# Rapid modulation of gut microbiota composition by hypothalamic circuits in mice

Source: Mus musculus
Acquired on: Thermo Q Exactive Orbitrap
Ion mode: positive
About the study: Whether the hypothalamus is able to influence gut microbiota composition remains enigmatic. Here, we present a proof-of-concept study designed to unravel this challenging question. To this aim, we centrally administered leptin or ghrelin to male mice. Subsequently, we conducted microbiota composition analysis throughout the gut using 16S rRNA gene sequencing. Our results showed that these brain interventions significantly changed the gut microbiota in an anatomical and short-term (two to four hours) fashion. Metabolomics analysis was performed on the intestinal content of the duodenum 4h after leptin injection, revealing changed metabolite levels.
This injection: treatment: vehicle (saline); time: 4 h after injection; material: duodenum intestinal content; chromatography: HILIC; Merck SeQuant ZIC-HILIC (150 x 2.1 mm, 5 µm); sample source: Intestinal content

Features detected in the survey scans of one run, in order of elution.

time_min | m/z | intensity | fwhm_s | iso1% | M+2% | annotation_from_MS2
10.36 | 200.164 | 1.9e6 | 25 | 12 | - | C11H22NO2+
10.41 | 162.112 | 6.3e8 | 9 | 8 | 1 | C7H16NO3+
10.41 | 95.060 | 9.0e6 | 67 | - | - | C5H7N2+
10.41 | 150.058 | 8.4e6 | 92 | - | - | Methionine, C5H11NO2S [M+H]+
10.41 | 90.091 | 2.8e6 | 32 | - | - |
10.41 | 123.055 | 2.1e6 | 51 | 8 | - |
10.46 | 83.060 | 9.1e7 | 22 | 0 | - |
10.46 | 139.119 | 9.4e6 | 35 | - | - |
10.46 | 162.106 | 6.9e6 | 13 | - | - |
10.46 | 162.120 | 4.5e6 | 13 | - | - |
10.46 | 162.107 | 4.1e6 | 16 | - | - |
10.46 | 162.118 | 3.9e6 | 19 | - | - |
10.46 | 86.096 | 3.7e6 | 25 | 6 | - |
10.46 | 163.110 | 3.0e6 | 13 | - | - |
10.46 | 162.122 | 2.4e6 | 13 | - | - |
10.46 | 175.108 | 2.3e6 | 10 | - | - |
10.46 | 64.016 | 2.2e6 | 19 | - | - |
10.46 | 70.065 | 1.9e6 | 41 | - | - |
10.52 | 84.911 | 2.9e7 | 10 | - | - |
10.52 | 125.938 | 2.6e7 | 10 | - | - |
10.52 | 127.123 | 2.1e7 | 10 | 7 | - | C7H15N2+
10.52 | 86.909 | 1.2e7 | 10 | - | - |
10.52 | 127.935 | 1.0e7 | 10 | - | - |
10.52 | 133.105 | 8.2e6 | 22 | 8 | - |
10.52 | 368.094 | 3.8e6 | 10 | - | - |
10.52 | 267.134 | 3.3e6 | 10 | - | - |
10.52 | 146.081 | 3.2e6 | 38 | - | - |
10.52 | 84.081 | 2.2e6 | 13 | - | - |
10.57 | 156.042 | 3.4e6 | 16 | - | - |
10.62 | 200.068 | 9.0e6 | 16 | - | - |
10.73 | 79.990 | 2.6e8 | 16 | 2 | 10 |
10.73 | 122.925 | 7.5e7 | 16 | 1 | 15 |
10.73 | 116.071 | 4.6e7 | 51 | 4 | - | C5H10NO2+
10.73 | 62.060 | 3.3e7 | 10 | 3 | - |
10.73 | 206.886 | 2.8e7 | 13 | 3 | 21 |
10.73 | 290.847 | 1.7e7 | 13 | 3 | 29 |
10.73 | 374.808 | 4.4e6 | 13 | 4 | 34 |
10.73 | 458.770 | 2.6e6 | 13 | - | - |
10.78 | 162.076 | 4.3e6 | 32 | - | - | C6H12NO4+
10.94 | 126.022 | 3.0e8 | 10 | 2 | 4 | C2H8NO3S+
10.94 | 143.049 | 5.6e7 | 10 | - | - |
10.94 | 163.978 | 1.7e7 | 13 | - | - |
10.94 | 310.176 | 3.1e6 | 16 | 16 | - |
10.94 | 90.055 | 2.4e6 | 66 | - | - |
10.99 | 81.045 | 1.7e7 | 16 | - | - |
10.99 | 167.048 | 1.0e7 | 10 | - | - |
10.99 | 141.066 | 3.1e6 | 13 | - | - |
11.05 | 132.066 | 5.6e6 | 13 | - | - |
11.05 | 148.097 | 3.1e6 | 16 | 7 | - |
11.10 | 83.060 | 6.9e7 | 22 | 4 | - |
11.10 | 229.155 | 2.2e7 | 22 | 12 | - | C11H21N2O3+
11.10 | 217.129 | 2.1e7 | 10 | - | - |
11.10 | 81.045 | 2.0e7 | 19 | - | - |
11.10 | 213.123 | 4.2e6 | 16 | 10 | 3 | C10H17N2O3+
11.10 | 180.087 | 2.7e6 | 48 | - | - |
11.16 | 120.066 | 7.2e7 | 16 | 4 | - | C4H10NO3+
11.16 | 125.076 | 1.0e7 | 13 | - | - |
11.16 | 74.060 | 9.8e6 | 13 | 5 | - |
11.16 | 130.086 | 4.0e6 | 38 | 6 | 13 | C6H12NO2+
11.16 | 217.118 | 3.7e6 | 13 | - | - | C9H17N2O4+
11.16 | 131.082 | 3.5e6 | 16 | - | - |
11.16 | 102.055 | 2.6e6 | 16 | - | - |
11.16 | 64.016 | 2.0e6 | 19 | - | - |
11.16 | 90.033 | 2.0e6 | 9 | - | - |
11.21 | 90.055 | 7.9e8 | 13 | 3 | - |
11.21 | 94.062 | 1.5e7 | 13 | - | - |
11.21 | 166.086 | 1.5e7 | 82 | 9 | - | Phenylalanine, C9H11NO2 [M+H]+
11.21 | 217.154 | 4.1e6 | 13 | - | - |
11.21 | 62.060 | 3.1e6 | 25 | - | - |
11.21 | 164.092 | 3.0e6 | 48 | 6 | - |
11.21 | 111.092 | 3.0e6 | 16 | 10 | - | C6H11N2+
11.21 | 91.052 | 2.9e6 | 13 | 9 | 14 |
11.21 | 117.074 | 2.7e6 | 48 | - | - |
11.21 | 120.081 | 2.5e6 | 41 | - | - |
11.26 | 132.077 | 1.5e9 | 16 | 0 | - |
11.26 | 90.055 | 7.7e8 | 16 | 4 | - |
11.26 | 263.146 | 1.0e8 | 13 | 8 | - | C8H19N6O4+
11.26 | 133.080 | 6.4e7 | 16 | 2 | - |
11.26 | 146.081 | 1.4e7 | 48 | 7 | - | C6H12NO3+
11.26 | 170.032 | 2.4e6 | 16 | - | - |
11.31 | 81.045 | 1.6e7 | 25 | - | - |
11.31 | 133.074 | 1.6e7 | 13 | 4 | - |
11.31 | 154.059 | 5.0e6 | 19 | - | - |
11.31 | 132.118 | 3.6e6 | 9 | - | - |
11.31 | 132.035 | 2.9e6 | 16 | - | - |
11.37 | 241.154 | 8.1e6 | 29 | 13 | - | C12H21N2O3+
11.37 | 144.102 | 2.1e6 | 9 | - | - | C7H14NO2+
11.42 | 83.060 | 7.4e7 | 32 | 5 | - |
11.42 | 114.066 | 3.3e7 | 16 | 4 | - |
11.42 | 161.092 | 7.8e6 | 13 | - | - | C6H13N2O3+
11.42 | 105.042 | 5.2e6 | 13 | - | - | C4H6N2Na+
11.42 | 151.061 | 2.8e6 | 124 | - | - | C6H7N4O+
11.42 | 189.123 | 2.0e6 | 10 | - | - |
11.47 | 64.016 | 1.1e8 | 9 | 0 | - |
11.47 | 265.111 | 2.7e7 | 13 | 11 | 4 | Thiamine, C12H17N4OS [M]+
11.47 | 122.071 | 4.6e6 | 13 | - | - |
11.47 | 136.048 | 2.3e6 | 13 | - | - |
11.52 | 148.060 | 9.1e6 | 10 | - | - | C5H9NO4 [M+H]+
11.52 | 192.024 | 6.3e6 | 10 | - | - |
11.52 | 281.993 | 3.8e6 | 10 | - | - |
11.52 | 214.006 | 3.7e6 | 10 | - | - |
11.52 | 349.981 | 2.1e6 | 10 | - | - |
11.58 | 105.042 | 1.6e8 | 16 | - | - | C4H6N2Na+
11.58 | 158.964 | 9.5e7 | 22 | 2 | 1 |
11.58 | 90.977 | 9.2e7 | 16 | 1 | - |
11.58 | 226.951 | 8.7e7 | 16 | 3 | 1 |
11.58 | 294.939 | 3.4e7 | 16 | 4 | 2 |
11.58 | 132.003 | 3.4e7 | 19 | 3 | - |
11.58 | 362.926 | 2.2e7 | 16 | 6 | 2 |
11.58 | 430.913 | 1.4e7 | 16 | 7 | 2 |
11.58 | 498.901 | 8.1e6 | 16 | 7 | 4 |
11.58 | 566.888 | 5.6e6 | 16 | 9 | 4 |
11.58 | 65.019 | 5.3e6 | 22 | - | - |
11.58 | 634.876 | 3.3e6 | 16 | 12 | - |
11.58 | 172.980 | 2.7e6 | 19 | - | - |
11.58 | 702.863 | 2.4e6 | 13 | 11 | - |
11.63 | 64.016 | 1.9e8 | 16 | 0 | - |
11.63 | 114.066 | 3.3e7 | 13 | - | - |
11.63 | 132.102 | 2.5e7 | 13 | - | - |
11.63 | 308.091 | 5.1e6 | 13 | 9 | - |
11.63 | 330.073 | 4.9e6 | 13 | - | - |
11.63 | 352.055 | 3.8e6 | 13 | - | - |
11.63 | 374.036 | 3.6e6 | 13 | - | - |
11.69 | 433.093 | 7.3e6 | 10 | 14 | - |
11.69 | 501.080 | 2.0e6 | 13 | - | - |
11.79 | 74.060 | 1.0e7 | 13 | - | - |
11.79 | 116.071 | 9.2e6 | 10 | - | - |
11.79 | 76.039 | 3.4e6 | 13 | - | - |
11.85 | 64.016 | 6.3e7 | 13 | - | - |
11.85 | 147.076 | 3.9e7 | 13 | 5 | - |
11.85 | 81.045 | 1.7e7 | 16 | - | - |
11.85 | 191.040 | 1.4e7 | 13 | - | - |
11.85 | 130.050 | 8.4e6 | 13 | 5 | - |
11.85 | 120.003 | 6.9e6 | 13 | - | - |
11.85 | 259.027 | 4.1e6 | 13 | - | - |
11.85 | 327.015 | 2.5e6 | 13 | - | - |
11.95 | 83.060 | 5.3e7 | 16 | - | - |
11.95 | 76.039 | 4.0e7 | 16 | 2 | 1 |
11.95 | 132.102 | 3.0e7 | 64 | - | - | C6H14NO2+
11.95 | 81.045 | 1.9e7 | 16 | - | - | C4H5N2+
12.01 | 133.061 | 2.3e7 | 10 | 4 | - |
12.01 | 116.071 | 1.2e7 | 29 | - | - |
12.01 | 74.060 | 9.9e6 | 58 | 4 | - |
12.01 | 104.071 | 3.5e6 | 42 | 5 | - | C4H10NO2+
12.01 | 166.053 | 3.4e6 | 13 | - | - |
12.01 | 122.084 | 1.9e6 | 61 | - | - |
12.06 | 106.050 | 1.8e7 | 13 | 3 | - |
12.06 | 90.055 | 1.8e7 | 13 | - | - |
12.11 | 95.060 | 7.4e6 | 54 | - | - | C5H7N2+
12.11 | 134.045 | 3.3e6 | 16 | 4 | - | C4H7NO4 [M+H]+
12.22 | 81.045 | 1.9e7 | 42 | - | - | C4H5N2+
12.22 | 150.058 | 3.1e6 | 29 | - | - | Methionine, C5H11NO2S [M+H]+
12.27 | 361.183 | 3.2e6 | 13 | - | - | C13H25N6O6+
12.43 | 90.055 | 2.2e7 | 16 | - | - |
12.49 | 83.060 | 5.9e7 | 39 | - | - |
12.49 | 177.087 | 2.5e6 | 13 | 6 | 2 |
12.54 | 522.203 | 3.7e6 | 13 | 19 | - |
12.59 | 176.103 | 1.9e7 | 13 | 6 | 1 | Citrulline, C6H13N3O3 [M+H]+
12.59 | 159.076 | 3.5e6 | 10 | 8 | - | C6H11N2O3+
12.65 | 95.060 | 7.3e6 | 19 | - | - | C5H7N2+
12.70 | 242.115 | 9.3e6 | 10 | 9 | - |
12.70 | 238.045 | 2.1e6 | 10 | - | - |
12.76 | 216.063 | 4.4e7 | 10 | 5 | 1 |
12.76 | 150.058 | 3.2e6 | 19 | - | - | Methionine, C5H11NO2S [M+H]+
12.76 | 104.071 | 2.9e6 | 39 | - | - | C4H10NO2+
12.76 | 151.061 | 2.3e6 | 61 | - | - | C6H7N4O+
12.76 | 62.060 | 2.1e6 | 13 | - | - |
12.92 | 522.203 | 5.1e6 | 13 | 19 | 4 |
12.92 | 132.077 | 3.0e6 | 23 | - | - |
12.97 | 303.145 | 3.6e6 | 13 | 14 | - |
13.03 | 266.160 | 5.3e6 | 13 | 13 | - | C11H24NO6+
13.13 | 132.102 | 3.2e7 | 23 | - | - |
13.13 | 90.055 | 2.4e7 | 36 | - | - |
13.13 | 116.071 | 9.2e6 | 48 | - | - |
13.13 | 150.058 | 3.3e6 | 23 | - | - | Methionine, C5H11NO2S [M+H]+
13.13 | 115.070 | 2.7e6 | 71 | - | - |
13.13 | 139.119 | 2.5e6 | 35 | - | - |
13.29 | 269.160 | 1.0e7 | 13 | 12 | - |
13.29 | 64.016 | 3.2e6 | 13 | - | - |
13.29 | 105.042 | 2.9e6 | 10 | - | - |
13.29 | 150.058 | 2.4e6 | 29 | - | - | Methionine, C5H11NO2S [M+H]+
13.35 | 114.066 | 6.2e7 | 106 | - | - | C4H8N3O+
13.35 | 132.102 | 2.3e7 | 16 | - | - |
13.35 | 81.045 | 1.9e7 | 19 | - | - |
13.35 | 95.060 | 7.1e6 | 32 | - | - | C5H7N2+
13.35 | 138.103 | 2.6e6 | 13 | - | - |
13.40 | 83.060 | 8.4e7 | 19 | 5 | - |
13.40 | 90.055 | 1.6e7 | 19 | - | - |
13.40 | 280.092 | 1.3e7 | 22 | 8 | 1 |
13.40 | 296.065 | 2.5e6 | 19 | 9 | - | C8H20NO6P [M+K]+
13.46 | 258.110 | 8.7e8 | 16 | 9 | 1 | Glycero-3-phosphocholine, C8H21NO6P [M]+
13.46 | 515.213 | 6.0e7 | 13 | 18 | 4 | C16H41N2O12P2+
13.46 | 537.194 | 5.1e6 | 16 | 17 | - | C16H40N2NaO12P2+
13.46 | 772.315 | 4.8e6 | 10 | - | - |
13.46 | 259.108 | 2.8e6 | 16 | - | - |
13.46 | 124.999 | 2.5e6 | 16 | - | - |
13.46 | 184.073 | 2.1e6 | 16 | - | - | C5H15NO4P+
13.46 | 64.526 | 2.0e6 | 16 | - | - |
13.51 | 258.092 | 2.4e6 | 16 | - | - |
13.56 | 266.159 | 3.8e6 | 13 | - | - |
13.61 | 81.045 | 1.8e7 | 19 | - | - | C4H5N2+
13.61 | 74.060 | 5.9e6 | 35 | - | - |
13.67 | 83.060 | 7.7e7 | 16 | 4 | - |
13.67 | 269.160 | 2.1e6 | 16 | 14 | - |
13.67 | 105.042 | 2.0e6 | 26 | 5 | - |
13.72 | 275.135 | 2.3e6 | 13 | - | - | C10H19N4O5+
13.77 | 90.055 | 1.5e7 | 19 | - | - |
13.83 | 81.045 | 1.7e7 | 45 | - | - | C4H5N2+
13.83 | 95.060 | 6.4e6 | 22 | - | - | C5H7N2+
13.88 | 150.058 | 3.2e6 | 13 | - | - | Methionine, C5H11NO2S [M+H]+
13.88 | 104.071 | 2.4e6 | 22 | - | - | C4H10NO2+
13.93 | 90.055 | 3.0e7 | 39 | 3 | - |
13.93 | 116.071 | 1.1e7 | 51 | - | - |
14.09 | 132.102 | 3.2e7 | 58 | 0 | - |
14.09 | 118.086 | 1.4e7 | 54 | - | - |
14.09 | 105.042 | 2.3e6 | 35 | - | - |
14.20 | 150.058 | 3.8e6 | 32 | - | - | Methionine, C5H11NO2S [M+H]+
14.20 | 90.091 | 3.2e6 | 147 | - | - |
14.20 | 115.070 | 2.8e6 | 87 | - | - |
14.20 | 104.071 | 2.7e6 | 19 | - | - | C4H10NO2+
14.20 | 126.055 | 2.3e6 | 16 | 6 | - | C6H8NO2+
14.26 | 146.081 | 6.5e6 | 61 | - | - |
14.36 | 104.071 | 2.3e6 | 10 | - | - | C4H10NO2+
14.42 | 114.066 | 6.5e7 | 224 | - | - | C4H8N3O+
14.58 | 81.045 | 1.6e7 | 26 | - | - |
14.58 | 95.060 | 6.1e6 | 48 | - | - | C5H7N2+
14.63 | 184.073 | 2.2e8 | 16 | 5 | 1 | C5H15NO4P+
14.63 | 83.060 | 7.1e7 | 45 | - | - |
14.63 | 367.139 | 3.3e7 | 16 | 11 | 2 |
14.63 | 206.055 | 4.8e6 | 22 | 5 | - |
14.63 | 550.205 | 2.5e6 | 13 | - | - |
14.84 | 198.124 | 8.9e6 | 13 | 9 | - |
14.89 | 83.060 | 5.4e7 | 54 | - | - |
14.89 | 255.145 | 5.6e6 | 13 | 10 | - |
14.95 | 81.045 | 1.6e7 | 26 | - | - |
14.95 | 203.150 | 7.5e6 | 13 | 8 | - | C8H19N4O2+
15.27 | 288.203 | 2.6e6 | 16 | 12 | - |
15.43 | 90.055 | 1.3e7 | 54 | - | - |
15.43 | 150.058 | 2.1e6 | 45 | - | - | Methionine, C5H11NO2S [M+H]+
15.43 | 104.071 | 2.0e6 | 29 | - | - | C4H10NO2+
15.53 | 292.202 | 5.3e6 | 13 | 15 | - | C16H26N3O2+
15.53 | 260.197 | 2.4e6 | 16 | 11 | - | H-Lys-Leu-OH, C12H25N3O3 [M+H]+
15.70 | 90.055 | 1.4e7 | 22 | - | - |
15.75 | 81.045 | 1.4e7 | 19 | - | - | C4H5N2+
15.91 | 151.061 | 2.8e6 | 282 | - | - | C6H7N4O+
15.96 | 170.092 | 2.4e6 | 16 | 7 | - |
16.07 | 95.060 | 5.2e6 | 13 | - | - |
16.18 | 156.077 | 6.5e7 | 13 | 7 | - |
16.18 | 83.060 | 5.4e7 | 19 | 0 | - |
16.18 | 165.088 | 1.9e7 | 13 | - | - |
16.18 | 81.045 | 1.5e7 | 64 | - | - | C4H5N2+
16.18 | 95.060 | 5.4e6 | 16 | - | - | C5H7N2+
16.18 | 110.071 | 2.2e6 | 13 | 7 | - | C5H8N3+
16.18 | 178.059 | 1.9e6 | 19 | 5 | - |
16.23 | 100.076 | 2.0e6 | 22 | - | - |
16.39 | 90.055 | 6.9e6 | 26 | - | - |
16.44 | 111.055 | 3.7e6 | 13 | 5 | - |
16.44 | 118.066 | 2.0e6 | 10 | - | - |
16.50 | 175.119 | 7.5e7 | 13 | 7 | - | Arginine, C6H14N4O2 [M+H]+
16.50 | 185.127 | 4.2e6 | 13 | - | - |
16.66 | 132.102 | 7.2e7 | 13 | 6 | - |
16.66 | 118.086 | 3.1e7 | 13 | 6 | - |
16.66 | 116.071 | 1.1e7 | 19 | 5 | - |
16.66 | 166.086 | 7.4e6 | 55 | 9 | - | Phenylalanine, C9H11NO2 [M+H]+
16.66 | 139.119 | 6.0e6 | 13 | - | - |
16.66 | 76.039 | 4.4e6 | 19 | 2 | - |
16.66 | 150.058 | 4.0e6 | 19 | - | - | Methionine, C5H11NO2S [M+H]+
16.66 | 124.100 | 3.1e6 | 13 | - | - |
16.66 | 104.071 | 2.7e6 | 16 | 4 | - | C4H10NO2+
16.66 | 91.058 | 2.1e6 | 13 | 12 | - |
16.66 | 122.084 | 2.0e6 | 19 | - | - |
16.66 | 72.081 | 1.9e6 | 10 | - | - |
16.76 | 227.114 | 4.4e6 | 16 | 9 | - | C9H15N4O3+
16.87 | 81.045 | 1.4e7 | 19 | - | - | C4H5N2+
16.93 | 147.113 | 5.7e7 | 13 | 7 | - |
16.93 | 130.086 | 9.0e6 | 16 | 6 | - | C6H12NO2+
16.93 | 179.128 | 7.3e6 | 16 | 13 | - |
16.93 | 155.127 | 4.3e6 | 13 | - | - |
16.93 | 357.249 | 2.6e6 | 16 | 18 | - |
17.03 | 128.071 | 3.3e6 | 32 | 7 | - | C6H10NO2+
17.03 | 84.081 | 2.1e6 | 23 | 5 | - | C5H10N+
17.14 | 81.045 | 1.4e7 | 42 | - | - | C4H5N2+
17.14 | 90.055 | 9.2e6 | 51 | - | - |
17.30 | 133.097 | 4.3e6 | 16 | 5 | - |
17.35 | 189.160 | 6.5e6 | 16 | 9 | - | Nepsilon,nepsilon,nepsilon-trimethyllysine, C9H20N2O2 [M+H]+
17.35 | 74.060 | 5.7e6 | 32 | - | - |
17.35 | 90.091 | 4.6e6 | 58 | - | - |
17.35 | 111.055 | 3.7e6 | 13 | - | - |
17.46 | 74.096 | 2.2e6 | 97 | - | - |
17.46 | 105.042 | 2.1e6 | 167 | - | - | C4H6N2Na+
17.68 | 81.045 | 1.2e7 | 26 | - | - |
17.89 | 90.055 | 1.1e7 | 19 | - | - |
17.95 | 64.016 | 2.9e6 | 116 | - | - |
18.00 | 151.626 | 1.8e7 | 16 | 16 | - |
18.05 | 90.055 | 6.7e6 | 23 | - | - |
18.11 | 81.045 | 1.2e7 | 16 | - | - |
18.16 | 189.135 | 5.6e6 | 16 | 7 | - |
18.16 | 95.060 | 4.4e6 | 32 | - | - | C5H7N2+
18.16 | 100.076 | 2.0e6 | 23 | - | - |
18.33 | 132.102 | 2.4e7 | 13 | 7 | - |
18.33 | 116.071 | 5.1e6 | 61 | - | - |
18.38 | 74.096 | 2.4e6 | 42 | - | - |
18.43 | 81.045 | 1.2e7 | 90 | - | - |
18.86 | 100.076 | 2.1e6 | 71 | - | - | C5H10NO+
19.18 | 83.060 | 4.2e7 | 26 | - | - |
19.18 | 90.091 | 3.7e6 | 52 | - | - |
19.18 | 126.103 | 3.2e6 | 16 | 7 | - | C6H12N3+
19.18 | 74.096 | 2.6e6 | 68 | - | - |
19.45 | 188.176 | 3.2e6 | 16 | 10 | - | N1-Acetylspermidine, C9H21N3O [M+H]+
19.51 | 151.061 | 2.0e6 | 68 | - | - | C6H7N4O+
19.56 | 90.091 | 3.6e6 | 29 | - | - |
19.56 | 64.016 | 2.2e6 | 16 | - | - |
19.61 | 83.060 | 4.3e7 | 32 | 5 | - |
19.67 | 100.076 | 2.0e6 | 35 | - | - | C5H10NO+
19.67 | 151.061 | 1.9e6 | 22 | - | - | C6H7N4O+
19.83 | 83.060 | 4.2e7 | 32 | 5 | - |
19.83 | 131.129 | 2.7e6 | 13 | 4 | - |
19.88 | 90.055 | 1.0e7 | 22 | - | - |
19.88 | 95.060 | 5.6e6 | 29 | - | - | C5H7N2+
19.88 | 116.071 | 3.6e6 | 13 | - | - |
19.88 | 74.096 | 2.4e6 | 29 | - | - |
19.99 | 112.087 | 4.9e7 | 16 | 0 | - |
19.99 | 90.091 | 3.6e6 | 26 | - | - |
19.99 | 113.090 | 2.9e6 | 16 | 2 | - |
19.99 | 84.064 | 2.2e6 | 96 | - | - |
20.04 | 132.102 | 1.4e7 | 64 | - | - |
20.04 | 118.086 | 5.0e6 | 125 | - | - |
20.04 | 116.071 | 4.5e6 | 13 | - | - |
20.47 | 83.060 | 4.3e7 | 19 | - | - |
20.47 | 105.042 | 2.3e6 | 96 | - | - | C4H6N2Na+
20.57 | 95.060 | 4.0e6 | 13 | - | - |
20.57 | 167.013 | 2.8e6 | 42 | 5 | - |
20.63 | 90.055 | 5.5e6 | 48 | - | - |
20.68 | 90.055 | 6.1e6 | 10 | - | - |
21.16 | 83.060 | 4.0e7 | 19 | - | - |
21.27 | 116.071 | 2.9e6 | 67 | - | - |
21.48 | 64.016 | 2.7e6 | 74 | - | - |
21.59 | 83.060 | 4.1e7 | 45 | 5 | - |
21.59 | 90.055 | 7.3e6 | 26 | - | - |
21.59 | 116.071 | 3.4e6 | 22 | - | - |
21.59 | 74.096 | 2.6e6 | 103 | - | - |
21.59 | 151.061 | 2.0e6 | 64 | - | - | C6H7N4O+
21.64 | 100.076 | 2.6e6 | 58 | - | - | C5H10NO+
21.64 | 89.107 | 2.6e6 | 10 | 12 | - |
21.64 | 72.081 | 1.9e6 | 13 | 5 | - |
21.80 | 132.102 | 9.8e6 | 61 | - | - |
21.80 | 90.055 | 7.2e6 | 39 | - | - |
22.02 | 83.060 | 3.6e7 | 13 | - | - |
22.02 | 95.060 | 4.0e6 | 26 | - | - | C5H7N2+
22.18 | 81.045 | 1.2e7 | 26 | - | - |
22.34 | 83.060 | 4.1e7 | 35 | - | - |
22.34 | 95.060 | 4.3e6 | 64 | - | - | C5H7N2+
22.34 | 105.042 | 2.2e6 | 45 | - | - | C4H6N2Na+
22.72 | 81.045 | 1.1e7 | 10 | - | - |
22.77 | 74.096 | 2.8e6 | 16 | - | - |
22.82 | 81.045 | 1.2e7 | 29 | - | - |
22.93 | 90.055 | 4.6e6 | 26 | - | - |
22.98 | 151.061 | 2.0e6 | 58 | - | - | C6H7N4O+
23.04 | 83.060 | 3.7e7 | 26 | - | - |
23.14 | 105.042 | 2.5e6 | 67 | - | - | C4H6N2Na+
23.14 | 74.096 | 2.5e6 | 16 | - | - |
23.41 | 90.091 | 4.0e6 | 90 | - | - |
23.57 | 132.102 | 5.5e6 | 58 | - | - | C6H14NO2+
23.57 | 90.055 | 5.1e6 | 22 | - | - |
23.62 | 95.060 | 4.1e6 | 39 | - | - | C5H7N2+
23.62 | 116.071 | 2.6e6 | 64 | - | - |
23.62 | 74.096 | 2.5e6 | 42 | - | - |
23.62 | 100.076 | 2.3e6 | 96 | - | - | C5H10NO+
23.78 | 90.091 | 4.3e6 | 81 | - | - |
23.78 | 74.060 | 2.1e6 | 193 | - | - |
23.78 | 105.042 | 1.9e6 | 22 | - | - | C4H6N2Na+
23.84 | 132.102 | 8.8e6 | 29 | - | - | C6H14NO2+
23.84 | 90.055 | 7.4e6 | 29 | - | - |
23.84 | 116.071 | 2.6e6 | 16 | - | - |
23.84 | 151.061 | 2.2e6 | 16 | - | - | C6H7N4O+
24.10 | 83.060 | 4.5e7 | 74 | - | - |
24.10 | 151.061 | 2.5e6 | 26 | - | - | C6H7N4O+
24.32 | 105.042 | 2.4e6 | 36 | - | - |
24.43 | 95.060 | 4.3e6 | 29 | - | - | C5H7N2+
24.48 | 83.060 | 4.7e7 | 26 | - | - |
24.48 | 90.055 | 2.7e7 | 13 | 3 | - |
24.48 | 132.102 | 1.8e7 | 13 | 6 | - |
24.48 | 118.086 | 6.3e6 | 16 | - | - |
24.48 | 116.071 | 6.1e6 | 19 | - | - |
24.48 | 74.096 | 2.5e6 | 45 | - | - |
24.48 | 76.039 | 2.4e6 | 16 | 2 | - |
24.65 | 81.045 | 1.3e7 | 109 | - | - | C4H5N2+
24.65 | 95.060 | 4.8e6 | 32 | - | - | C5H7N2+
24.65 | 151.061 | 2.0e6 | 32 | - | - | C6H7N4O+
24.70 | 90.055 | 2.9e6 | 23 | - | - |
24.81 | 74.096 | 2.5e6 | 13 | - | - |
25.02 | 74.096 | 2.3e6 | 55 | - | - |
25.39 | 83.060 | 4.0e7 | 13 | - | - |
25.45 | 90.091 | 4.0e6 | 13 | - | - |
25.50 | 81.045 | 1.5e7 | 45 | - | - | C4H5N2+
25.50 | 151.061 | 2.4e6 | 22 | - | - | C6H7N4O+
25.55 | 105.042 | 2.4e6 | 67 | - | - | C4H6N2Na+
25.61 | 83.060 | 5.3e7 | 35 | 5 | - |
25.61 | 100.076 | 2.4e6 | 122 | - | - | C5H10NO+
25.71 | 132.102 | 4.7e6 | 55 | - | - |
